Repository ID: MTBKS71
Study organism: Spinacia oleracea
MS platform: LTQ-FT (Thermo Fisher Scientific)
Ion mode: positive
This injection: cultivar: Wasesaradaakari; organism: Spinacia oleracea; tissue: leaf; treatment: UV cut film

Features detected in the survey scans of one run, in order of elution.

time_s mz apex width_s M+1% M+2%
6 810.416 4.5e5 10 82 -
72 810.416 5.8e5 10 88 -
107 810.416 3.7e5 9 83 -
165 810.417 4.0e5 10 84 -
203 810.416 5.1e5 10 90 -
223 810.417 3.7e5 12 84 -
267 810.417 2.7e5 11 87 -
349 810.417 1.8e5 11 82 -
369 810.924 1.4e5 11 - -
369 811.425 6.6e4 11 - -
383 325.113 5.9e5 10 12 2
391 417.161 3.0e5 7 15 -
391 455.116 2.2e5 7 11 -
391 593.216 1.3e5 7 - -
391 833.313 7.6e4 7 - -
391 425.248 5.3e4 14 - -
391 871.271 5.3e4 11 - -
391 434.187 4.3e4 6 - -
393 614.245 1.2e5 14 - -
393 552.823 1.0e5 12 - -
394 352.244 2.3e6 9 - -
394 235.165 8.3e5 9 9 -
394 394.877 8.7e4 12 - -
394 425.252 7.9e4 14 - -
394 176.122 7.5e4 7 - -
394 921.362 7.4e4 16 - -
394 460.688 6.7e4 10 - -
394 1000.631 5.1e4 5 - -
394 368.551 4.7e4 14 - -
394 703.462 4.4e4 5 - -
394 425.265 4.2e4 10 - -
394 767.481 4.0e4 5 - -
394 118.086 3.8e4 12 - -
394 345.520 3.6e4 14 - -
394 394.883 3.5e4 16 - -
394 539.591 3.2e4 10 - -
394 353.241 3.2e4 5 - -
396 469.324 2.1e6 7 19 -
396 586.403 1.5e6 7 23 -
396 703.482 6.8e5 7 30 -
396 820.561 2.8e5 7 - -
396 507.280 1.2e5 9 - -
396 614.264 9.2e4 10 - -
396 691.047 8.8e4 12 - -
396 552.839 7.9e4 10 - -
396 1382.016 7.7e4 16 - -
396 1105.629 6.4e4 18 - -
396 234.662 5.7e4 7 - -
396 460.700 5.7e4 10 - -
396 789.768 5.7e4 11 - -
396 502.583 5.4e4 16 - -
396 394.887 5.2e4 18 - -
396 368.554 5.2e4 14 - -
396 425.260 4.7e4 10 - -
396 394.872 4.1e4 10 - -
396 368.561 4.0e4 10 - -
396 390.200 3.8e4 7 - -
396 502.562 3.5e4 9 - -
396 460.707 3.2e4 12 - -
398 614.251 1.1e5 9 - -
398 691.030 1.1e5 9 - -
398 552.828 9.8e4 10 - -
398 460.693 7.3e4 12 - -
398 502.572 7.1e4 9 - -
401 455.117 4.5e4 13 - -
401 381.080 3.5e4 8 - -
405 810.415 7.1e4 15 92 -
409 427.095 8.4e4 8 - -
409 691.007 4.3e4 8 - -
409 691.016 4.1e4 14 - -
409 552.805 3.5e4 10 - -
409 394.865 3.4e4 7 - -
410 547.164 1.2e5 8 - -
410 233.150 3.9e4 8 - -
410 552.813 3.8e4 22 - -
410 789.726 3.3e4 12 - -
410 430.192 3.3e4 8 - -
412 370.171 5.0e5 6 15 -
412 231.134 3.0e5 6 - -
412 293.064 1.1e5 8 - -
412 691.030 7.5e4 10 - -
412 635.180 7.4e4 6 - -
412 509.208 6.6e4 6 - -
412 789.745 6.0e4 12 - -
412 255.108 5.8e4 10 - -
412 400.181 4.6e4 6 - -
412 552.833 4.0e4 10 - -
412 502.563 3.4e4 12 - -
412 235.181 3.2e4 19 - -
413 552.827 6.1e4 10 - -
413 394.880 5.4e4 10 - -
413 502.571 4.3e4 11 - -
413 425.255 4.0e4 8 - -
413 460.692 3.9e4 10 - -
413 368.556 3.3e4 6 - -
415 458.187 5.8e5 7 17 -
415 800.304 2.0e5 7 31 -
415 723.196 1.3e5 8 31 -
415 1142.422 7.9e4 5 - -
415 1065.315 6.1e4 5 37 -
415 921.379 3.2e4 14 - -
417 1044.385 3.0e4 7 - -
422 325.113 4.9e5 15 11 2
422 381.080 1.5e5 25 - -
422 649.219 1.1e5 11 24 -
422 360.150 8.6e4 22 17 -
422 487.166 5.6e4 13 19 -
424 1369.475 4.6e4 15 62 23
426 1027.357 6.8e4 15 47 16
426 523.188 3.0e4 19 - -
428 702.268 6.5e4 17 29 -
429 667.231 1.4e5 9 24 7
429 1189.412 7.1e4 9 45 -
429 505.177 6.4e4 20 26 -
431 685.241 4.6e5 9 24 6
431 343.124 2.3e5 9 11 -
431 847.295 1.0e5 9 36 8
431 522.204 7.6e4 11 18 -
431 885.250 4.6e4 11 34 -
431 864.321 4.5e4 9 35 -
431 1351.466 4.3e4 8 35 -
431 1047.305 3.8e4 9 37 -
431 1009.348 3.7e4 8 44 -
433 543.133 1.2e5 13 20 8
433 287.124 9.4e4 8 - -
433 629.241 5.4e4 8 - -
433 235.181 5.2e4 17 - -
435 677.181 9.6e4 7 - -
437 335.064 7.0e4 7 - -
439 348.071 3.1e5 5 - -
439 664.118 1.6e5 5 - -
439 534.146 6.9e4 5 - -
439 325.043 5.0e4 5 - -
439 690.188 4.1e4 5 - -
439 667.161 3.0e4 7 - -
448 460.203 1.1e5 11 18 -
463 360.150 6.9e4 33 16 -
476 278.573 4.5e4 9 20 -
478 332.134 3.7e4 7 - -
479 478.142 7.9e4 8 45 -
481 307.083 7.1e5 8 19 -
481 613.160 3.5e5 7 19 9
481 235.181 7.4e4 19 - -
491 235.181 5.7e4 13 18 -
503 235.181 5.3e4 10 - -
547 235.181 5.2e4 26 - -
558 235.181 5.2e4 18 - -
571 308.091 1.3e5 10 10 5
585 235.181 5.2e4 25 - -
591 810.917 1.4e5 175 - -
593 235.181 5.2e4 14 - -
599 810.416 1.7e5 173 38 -
601 235.181 5.4e4 18 20 -
619 235.181 5.3e4 20 - -
630 210.061 3.1e4 11 - -
635 210.061 3.6e4 27 - -
635 230.990 3.3e4 29 - -
637 423.018 4.3e4 45 14 5
641 235.181 4.6e4 9 - -
652 308.091 3.8e5 5 - -
652 348.071 2.0e5 7 - -
652 500.119 8.4e4 5 - -
652 342.086 6.4e4 5 - -
652 691.035 3.0e4 9 - -
654 330.119 4.0e4 7 - -
655 390.103 3.3e4 7 - -
657 664.118 5.1e4 9 22 -
657 230.990 3.1e4 11 7 13
661 235.181 5.1e4 46 20 -
671 235.181 4.6e4 16 - -
678 385.062 3.2e4 14 14 -
678 230.990 3.0e4 7 - -
717 278.573 7.8e4 8 24 -
719 307.083 3.0e5 10 19 -
719 613.160 9.4e4 10 21 10
720 235.181 5.3e4 38 19 -
724 235.180 4.3e4 12 - -
727 332.134 5.0e4 9 - -
731 348.071 4.0e4 7 - -
734 235.181 6.5e4 12 17 -
734 394.092 4.3e4 4 - -
734 691.024 3.7e4 6 - -
734 614.251 3.5e4 9 - -
734 789.740 3.3e4 8 - -
734 552.824 3.0e4 6 - -
736 307.083 1.8e6 6 20 -
736 613.160 7.4e5 6 21 10
736 308.081 1.3e5 6 20 -
736 153.542 7.2e4 6 - -
736 308.085 3.0e4 6 - -
739 330.060 2.4e5 6 - -
744 385.129 3.4e4 8 - -
746 245.077 3.7e4 15 - -
752 346.055 1.0e5 11 - -
755 691.056 3.2e4 9 - -
755 614.274 3.1e4 11 - -
757 477.150 3.4e4 7 - -
757 173.128 3.0e4 11 - -
761 348.071 6.2e4 9 9 -
762 235.181 5.8e4 24 - -
